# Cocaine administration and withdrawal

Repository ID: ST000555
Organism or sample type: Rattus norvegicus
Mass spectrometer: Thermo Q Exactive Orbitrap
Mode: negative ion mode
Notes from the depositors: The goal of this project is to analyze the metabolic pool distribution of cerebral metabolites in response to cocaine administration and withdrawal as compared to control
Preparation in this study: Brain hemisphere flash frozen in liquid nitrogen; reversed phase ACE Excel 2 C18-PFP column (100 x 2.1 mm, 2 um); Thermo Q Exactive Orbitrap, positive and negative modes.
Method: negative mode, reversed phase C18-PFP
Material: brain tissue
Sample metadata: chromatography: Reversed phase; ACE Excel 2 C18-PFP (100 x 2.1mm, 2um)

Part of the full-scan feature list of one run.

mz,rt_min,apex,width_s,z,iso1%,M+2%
707.3,5.61,1.2e4,4,-,-,-
771.0,5.61,1.1e4,4,-,-,-
777.4,5.61,1.1e4,2,-,-,-
698.4,5.61,1.1e4,4,-,-,-
922.1,5.61,1.0e4,2,-,-,-
385.4,5.61,9.7e3,4,-,-,-
679.6,5.61,8.9e3,6,-,-,-
161.1,5.61,8.4e3,5,-,-,-
270.4,5.61,7.7e3,7,-,-,-
718.5,5.61,3.5e4,6,-,-,-
903.1,5.61,2.7e4,2,-,-,-
878.6,5.61,2.2e4,6,-,-,-
599.7,5.61,2.1e4,2,-,-,-
707.8,5.61,1.8e4,3,-,-,-
700.6,5.61,1.8e4,5,-,-,-
199.2,5.61,1.7e4,4,-,-,-
323.3,5.61,1.7e4,2,-,-,-
629.5,5.61,1.7e4,3,-,-,-
950.1,5.61,1.5e4,3,-,-,-
563.7,5.61,1.2e4,3,-,-,-
918.9,5.61,1.2e4,5,-,-,-
968.8,5.61,1.2e4,4,-,-,-
695.7,5.61,1.1e4,3,-,-,-
535.3,5.61,7.7e3,3,-,-,-
904.4,5.62,2.5e4,4,-,-,-
964.3,5.62,2.5e4,2,-,-,-
842.3,5.62,2.1e4,3,-,-,-
522.4,5.62,1.4e4,3,-,-,-
796.5,5.62,1.4e4,3,-,-,-
886.3,5.62,1.3e4,4,-,-,-
747.5,5.62,1.1e4,7,-,-,-
610.0,5.62,1.0e4,3,-,-,-
683.4,5.62,1.0e4,4,-,-,-
401.2,5.62,9.6e3,4,-,-,-
657.6,5.62,9.5e3,2,-,-,-
315.1,5.62,7.8e3,3,-,-,-
437.3,5.62,7.7e3,3,-,-,-
578.0,5.63,3.6e4,2,1,33,-
772.1,5.63,2.9e4,9,-,-,-
953.7,5.63,2.6e4,4,-,-,-
773.1,5.63,2.5e4,6,-,-,-
821.3,5.63,2.0e4,3,1,70,-
673.4,5.63,1.4e4,7,-,-,-
781.2,5.63,1.2e4,3,-,-,-
661.5,5.63,1.2e4,2,-,-,-
865.3,5.63,1.1e4,8,-,-,-
692.7,5.63,1.1e4,5,-,-,-
306.2,5.63,1.0e4,3,-,-,-
966.2,5.63,9.9e3,2,-,-,-
167.0,5.63,8.1e3,16,-,-,-
587.8,5.63,7.2e3,3,-,-,-
678.3,5.63,7.2e3,5,-,-,-
889.8,5.63,3.2e4,3,-,-,-
978.1,5.63,2.3e4,4,-,-,-
941.5,5.63,1.7e4,3,-,-,-
684.5,5.63,1.3e4,11,-,-,-
360.4,5.63,1.2e4,14,-,-,-
326.4,5.63,1.1e4,5,-,-,-
892.2,5.63,8.4e3,2,-,-,-
804.3,5.63,8.0e3,10,-,-,-
989.0,5.63,7.3e3,5,-,-,-
705.6,5.63,7.1e3,14,-,-,-
428.7,5.63,6.0e3,3,-,-,-
784.4,5.64,2.5e4,6,1,58,-
862.2,5.64,2.3e4,7,1,59,-
818.2,5.64,2.1e4,5,-,-,-
905.9,5.64,1.9e4,6,-,-,-
885.3,5.64,1.9e4,7,-,-,-
828.2,5.64,1.7e4,3,-,-,-
669.2,5.64,1.4e4,3,-,-,-
924.6,5.64,1.4e4,4,1,77,-
948.3,5.64,1.3e4,8,-,-,-
973.1,5.64,1.2e4,2,1,95,-
899.7,5.64,1.2e4,2,-,-,-
355.0,5.64,1.1e4,7,-,-,-
878.2,5.64,1.1e4,3,-,-,-
914.8,5.64,1.0e4,3,-,-,-
970.4,5.64,8.3e3,4,1,87,-
981.7,5.64,7.8e3,5,-,-,-
825.9,5.64,7.7e3,6,-,-,-
390.7,5.64,7.4e3,3,-,-,-
377.2,5.64,6.4e3,3,-,-,-
672.0,5.64,5.7e3,4,-,-,-
858.2,5.65,3.7e4,12,-,-,-
219.2,5.65,3.5e4,3,1,24,-
257.3,5.65,2.5e4,3,-,-,-
806.4,5.65,2.1e4,4,-,-,-
561.6,5.65,2.1e4,3,-,-,-
830.3,5.65,1.8e4,10,-,-,-
289.3,5.65,1.8e4,2,-,-,-
902.8,5.65,1.3e4,2,-,-,-
348.5,5.65,1.3e4,3,-,-,-
809.3,5.65,1.2e4,3,-,-,-
324.4,5.65,9.8e3,3,-,-,-
999.6,5.65,9.7e3,4,-,-,-
455.4,5.65,8.2e3,4,-,-,-
123.0,5.65,7.4e3,8,-,-,-
623.6,5.65,5.8e3,4,-,-,-
736.4,5.65,5.7e3,4,-,-,-
613.3,5.65,5.6e3,2,-,-,-
796.2,5.66,3.3e4,5,-,-,-
393.0,5.66,1.9e4,4,-,-,-
840.2,5.66,1.8e4,5,-,-,-
809.9,5.66,1.3e4,7,-,-,-
954.2,5.66,1.3e4,7,-,-,-
816.3,5.66,1.2e4,6,-,-,-
974.5,5.66,1.1e4,7,-,-,-
641.0,5.66,9.4e3,3,-,-,-
815.0,5.66,8.9e3,2,-,-,-
498.8,5.66,8.3e3,3,-,-,-
609.3,5.66,8.0e3,6,-,-,-
826.6,5.66,7.5e3,10,-,-,-
273.3,5.66,5.7e3,2,-,-,-
857.5,5.66,3.3e4,3,-,-,-
958.3,5.66,1.5e4,4,-,-,-
699.4,5.66,1.2e4,4,-,-,-
407.3,5.66,1.1e4,2,-,-,-
619.2,5.66,1.0e4,3,1,59,-
986.0,5.66,9.0e3,4,-,-,-
776.8,5.66,7.8e3,3,-,-,-
528.3,5.66,6.8e3,4,-,-,-
835.6,5.67,2.4e4,5,1,61,-
903.1,5.67,1.8e4,4,-,-,-
943.8,5.67,1.8e4,1,-,-,-
926.2,5.67,1.7e4,3,1,63,-
734.6,5.67,1.6e4,9,-,-,-
617.5,5.67,1.3e4,3,-,-,-
648.7,5.67,1.3e4,3,-,-,-
868.6,5.67,1.2e4,6,-,-,-
552.6,5.67,1.1e4,2,-,-,-
370.7,5.67,1.1e4,4,-,-,-
993.9,5.67,9.9e3,3,-,-,-
919.4,5.67,8.2e3,3,-,-,-
316.5,5.67,7.3e3,4,-,-,-
598.8,5.67,6.4e3,3,-,-,-
529.5,5.67,6.4e3,7,-,-,-
880.2,5.68,2.2e4,3,-,-,-
819.1,5.68,1.8e4,3,-,-,-
942.0,5.68,1.7e4,2,1,54,-
702.6,5.68,1.3e4,10,-,-,-
782.9,5.68,1.2e4,2,-,-,-
756.5,5.68,1.2e4,5,-,-,-
726.5,5.68,1.1e4,2,-,-,-
638.0,5.68,1.1e4,3,-,-,-
802.4,5.68,9.9e3,5,-,-,-
817.3,5.68,8.8e3,4,-,-,-
357.2,5.68,8.6e3,4,-,-,-
336.4,5.68,3.1e4,4,1,27,-
916.3,5.68,1.9e4,4,-,-,-
849.5,5.68,1.8e4,5,-,-,-
965.3,5.68,1.7e4,3,-,-,-
920.1,5.68,1.4e4,2,-,-,-
682.0,5.68,1.3e4,7,-,-,-
902.2,5.68,1.2e4,2,-,-,-
745.6,5.68,1.2e4,4,-,-,-
631.0,5.68,1.1e4,3,-,-,-
829.0,5.68,1.1e4,2,-,-,-
975.5,5.68,1.0e4,4,1,73,-
946.1,5.68,1.0e4,6,1,50,-
590.6,5.68,9.2e3,3,-,-,-
803.5,5.68,8.2e3,4,-,-,-
993.1,5.68,8.0e3,7,-,-,-
996.0,5.68,7.3e3,6,-,-,-
807.7,5.69,1.9e4,5,-,-,-
964.7,5.69,1.8e4,4,-,-,-
854.3,5.69,1.7e4,8,-,-,-
932.7,5.69,1.6e4,4,-,-,-
797.2,5.69,1.6e4,8,-,-,-
633.6,5.69,1.4e4,2,-,-,-
392.4,5.69,1.3e4,5,-,-,-
928.2,5.69,1.3e4,3,-,-,-
952.2,5.69,1.0e4,5,-,-,-
955.1,5.69,9.9e3,3,-,-,-
966.7,5.69,9.9e3,4,-,-,-
369.4,5.69,9.5e3,5,-,-,-
744.7,5.69,9.4e3,11,-,-,-
661.8,5.69,8.7e3,4,-,-,-
915.2,5.69,8.5e3,2,-,-,-
754.0,5.69,6.5e3,5,-,-,-
623.1,5.69,6.3e3,2,-,-,-
580.0,5.70,1.8e4,2,-,-,-
703.6,5.70,1.2e4,7,-,-,-
889.4,5.70,1.2e4,8,-,-,-
663.4,5.70,1.2e4,4,-,-,-
866.3,5.70,1.1e4,3,-,-,-
892.5,5.70,1.1e4,4,-,-,-
735.4,5.70,7.2e3,3,-,-,-
245.2,5.70,6.2e3,3,-,-,-
606.0,5.70,6.0e3,3,-,-,-
372.3,5.70,5.9e3,5,-,-,-
538.6,5.71,2.0e4,14,-,-,-
932.0,5.71,1.8e4,8,-,-,-
859.0,5.71,2.8e4,3,-,-,-
373.3,5.71,1.0e4,9,-,-,-
712.3,5.71,8.8e3,3,-,-,-
159.0,5.71,7.9e3,5,-,-,-
379.0,5.71,6.6e3,4,-,-,-
396.5,5.71,6.5e3,3,-,-,-
379.6,5.71,5.7e3,3,-,-,-
979.5,5.72,2.9e4,2,1,54,-
